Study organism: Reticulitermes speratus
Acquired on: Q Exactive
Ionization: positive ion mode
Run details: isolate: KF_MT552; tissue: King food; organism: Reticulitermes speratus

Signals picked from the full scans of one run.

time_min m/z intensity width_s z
28.63 233.0710 4.3e4 8 -
28.63 388.1966 4.1e4 24 -
28.66 304.2021 4.9e4 23 -
28.66 425.3624 3.9e4 15 -
28.69 442.3896 4.1e4 13 -
28.72 572.1540 9.9e4 11 -
28.72 262.1285 9.1e4 19 -
28.72 524.3073 4.3e4 23 -
28.72 340.0630 4.1e4 152 -
28.75 445.3677 4.3e4 11 -
28.78 496.5091 2.1e5 9 1
28.81 434.2386 7.2e4 200 -
28.81 479.4819 6.0e4 10 -
28.81 533.3409 5.7e4 138 -
28.81 510.2910 4.6e4 58 -
28.81 600.5563 4.6e4 26 -
28.85 615.4860 1.8e5 12 1
28.85 321.2061 5.0e4 55 -
28.88 318.2275 9.1e4 365 -
28.88 304.2927 5.6e4 17 -
28.95 290.1596 1.4e5 1026 -
28.98 666.4286 1.8e5 14 1
28.98 304.3085 1.6e5 32 -
28.98 649.4019 6.1e4 10 -
29.04 287.2379 9.0e4 45 -
29.04 728.5221 7.2e4 11 -
29.04 973.0099 4.9e4 17 -
29.04 364.9863 4.9e4 21 -
29.08 357.2359 5.2e4 51 -
29.08 295.9565 4.8e4 42 -
29.10 458.4205 1.6e5 11 1
29.10 378.9779 1.4e5 15 -
29.10 357.3000 9.4e4 63 -
29.10 315.2526 8.4e4 15 -
29.10 377.3202 5.4e4 9 -
29.10 335.2218 3.9e4 29 -
29.13 526.5197 2.1e5 15 1
29.13 304.1927 1.5e5 42 -
29.13 287.1859 5.8e4 70 -
29.13 972.5093 5.0e4 17 -
29.13 237.1638 4.8e4 186 -
29.13 287.1705 4.6e4 36 -
29.13 267.1592 4.5e4 67 -
29.13 271.2266 4.5e4 19 -
29.13 313.1436 4.4e4 28 -
29.13 290.2309 3.9e4 15 -
29.16 652.4117 7.0e4 70 -
29.16 304.2818 6.8e4 24 -
29.16 504.2806 4.1e4 53 -
29.20 222.1699 6.4e4 38 -
29.20 241.2160 6.1e4 21 -
29.20 659.2713 5.4e4 94 -
29.20 834.2395 5.1e4 42 -
29.20 350.9822 4.6e4 52 -
29.20 462.2319 4.3e4 13 -
29.20 446.2910 4.2e4 53 -
29.20 480.2806 4.1e4 25 -
29.23 555.1266 1.9e5 10 1
29.23 489.1466 1.2e5 10 -
29.23 401.2621 7.6e4 23 -
29.23 482.2596 5.0e4 334 -
29.26 593.0833 1.6e5 12 1
29.26 374.2172 7.0e4 48 -
29.26 446.2385 5.4e4 98 -
29.26 259.0706 4.2e4 41 -
29.29 900.5596 1.8e5 10 1
29.29 304.2767 1.0e5 195 -
29.29 357.3840 9.9e4 8 -
29.29 287.2049 9.4e4 33 -
29.29 436.2543 8.6e4 114 -
29.29 432.2806 4.6e4 11 -
29.29 241.2037 4.6e4 13 -
29.32 712.4701 1.4e5 10 1
29.32 362.2174 9.6e4 235 -
29.32 448.2542 7.1e4 52 -
29.32 304.1994 7.0e4 25 -
29.32 305.2327 6.2e4 23 -
29.36 349.3464 8.8e4 8 -
29.36 832.5125 7.3e4 11 1
29.36 511.8296 6.2e4 103 -
29.36 833.2411 6.0e4 119 -
29.36 506.2968 4.9e4 62 -
29.39 287.2381 8.8e4 33 -
29.39 422.2385 6.4e4 30 -
29.39 697.5254 6.2e4 9 -
29.39 356.2791 5.1e4 206 -
29.39 624.2363 5.0e4 29 -
29.39 273.1851 4.7e4 83 -
29.39 269.2112 4.3e4 84 -
29.42 876.5603 2.2e5 11 1
29.42 678.5073 1.1e5 11 1
29.42 352.1966 5.9e4 116 -
29.42 522.2911 4.4e4 53 -
29.42 288.1439 4.3e4 55 -
29.45 400.3784 6.1e4 33 -
29.45 430.3887 4.2e4 19 -
29.45 524.3072 3.9e4 22 -
29.48 322.1857 4.5e4 46 -
29.51 367.3363 1.0e5 35 -
29.54 850.2517 1.0e5 8 -
29.54 754.5387 6.5e4 11 -
29.54 432.2594 6.0e4 172 -
29.54 383.3521 5.7e4 19 -
29.54 366.2123 4.6e4 152 -
29.58 392.2282 1.2e5 280 -
29.58 853.2505 4.5e4 11 -
29.58 355.2845 4.1e4 27 -
29.61 304.2980 8.2e4 27 -
29.64 426.3940 8.5e4 31 -
29.64 550.3226 4.4e4 53 -
29.67 336.0079 5.2e4 111 -
29.67 552.4993 5.1e4 7 -
29.67 364.2330 4.1e4 103 -
29.70 679.4489 2.0e5 12 1
29.70 696.4754 1.3e5 12 -
29.70 626.2154 7.6e4 10 -
29.70 287.2349 6.5e4 14 -
29.70 808.5129 4.4e4 12 -
29.72 430.2435 4.3e4 146 -
29.78 420.3192 4.6e4 37 -
29.78 416.2279 4.0e4 56 -
29.81 649.4015 1.1e5 12 1
29.81 666.4288 5.7e4 11 -
29.90 1226.8077 7.7e4 7 1
29.93 639.4835 5.1e4 11 -
30.00 366.3728 1.3e5 11 -
30.00 437.3605 5.5e4 9 -
30.00 454.2649 5.0e4 110 -
30.00 318.2633 4.2e4 73 -
30.00 324.2017 4.1e4 123 -
30.00 762.2187 4.0e4 117 -
30.03 304.1977 8.6e4 18 -
30.09 744.5628 1.3e5 9 1
30.09 490.3176 6.1e4 46 -
30.09 460.2909 4.8e4 41 -
30.09 608.4890 4.5e4 9 -
30.15 647.4227 1.7e5 11 1
30.15 388.1965 4.3e4 38 -
30.15 490.2649 3.9e4 100 -
30.18 374.2905 4.6e4 104 -
30.21 717.5540 4.9e4 10 -
30.21 346.0319 4.1e4 21 -
30.26 1226.8088 4.4e4 8 -
30.26 336.2380 4.3e4 112 -
30.26 313.0278 4.0e4 110 -
30.32 304.3121 1.1e5 23 -
30.32 287.2378 7.6e4 38 -
30.32 328.0112 6.0e4 10 -
30.32 350.2171 4.1e4 90 -
30.34 516.4263 2.0e5 10 1
30.34 692.5228 1.1e5 13 1
30.34 677.5603 8.9e4 9 -
30.34 251.0370 8.3e4 270 -
30.34 572.4888 6.6e4 13 -
30.34 340.0630 4.6e4 73 -
30.37 304.1896 1.3e5 35 -
30.37 304.2818 7.1e4 77 -
30.37 292.1750 6.4e4 17 -
30.37 547.5202 4.6e4 14 -
30.37 302.1964 4.3e4 128 -
30.37 488.0880 4.2e4 13 -
30.41 304.3033 1.3e5 19 -
30.41 304.3173 4.5e4 14 -
30.43 304.2974 1.2e5 10 -
30.47 304.2923 7.2e4 28 -
30.50 596.5256 4.3e4 14 -
30.50 684.4577 4.1e4 7 -
30.53 454.4256 5.9e4 20 -
30.56 704.5228 5.4e4 10 -
30.56 295.0035 4.4e4 56 -
30.64 304.1988 1.2e5 8 -
30.64 752.5201 6.6e4 10 -
30.64 526.4473 4.3e4 14 -
30.67 306.1540 6.2e4 28 -
30.73 852.5604 9.3e4 14 -
30.73 659.5131 8.9e4 13 -
30.76 385.3465 8.3e4 12 -
30.76 287.2368 7.1e4 51 -
30.76 692.5226 4.6e4 16 -
30.79 718.5387 2.3e5 36 1
30.79 808.5703 6.8e4 9 -
30.82 688.4913 1.6e5 12 1
30.82 304.2997 1.2e5 18 -
30.85 631.5170 1.1e5 12 -
30.85 454.2650 4.5e4 34 -
30.85 446.2911 4.4e4 104 -
30.88 586.1693 7.8e4 12 -
30.88 332.1702 6.5e4 162 -
30.90 354.3728 9.6e4 8 -
30.93 406.2074 5.6e4 68 -
30.93 732.5446 5.3e4 7 -
30.97 907.5312 1.5e5 11 1
30.97 923.5022 7.9e4 7 -
30.97 596.5256 7.6e4 7 -
30.97 450.2699 6.6e4 13 -
30.97 782.5694 6.3e4 11 -
30.97 508.2755 4.0e4 33 -
30.99 301.2013 4.6e4 31 -
30.99 334.2220 4.4e4 129 -
31.02 550.3226 4.2e4 46 -
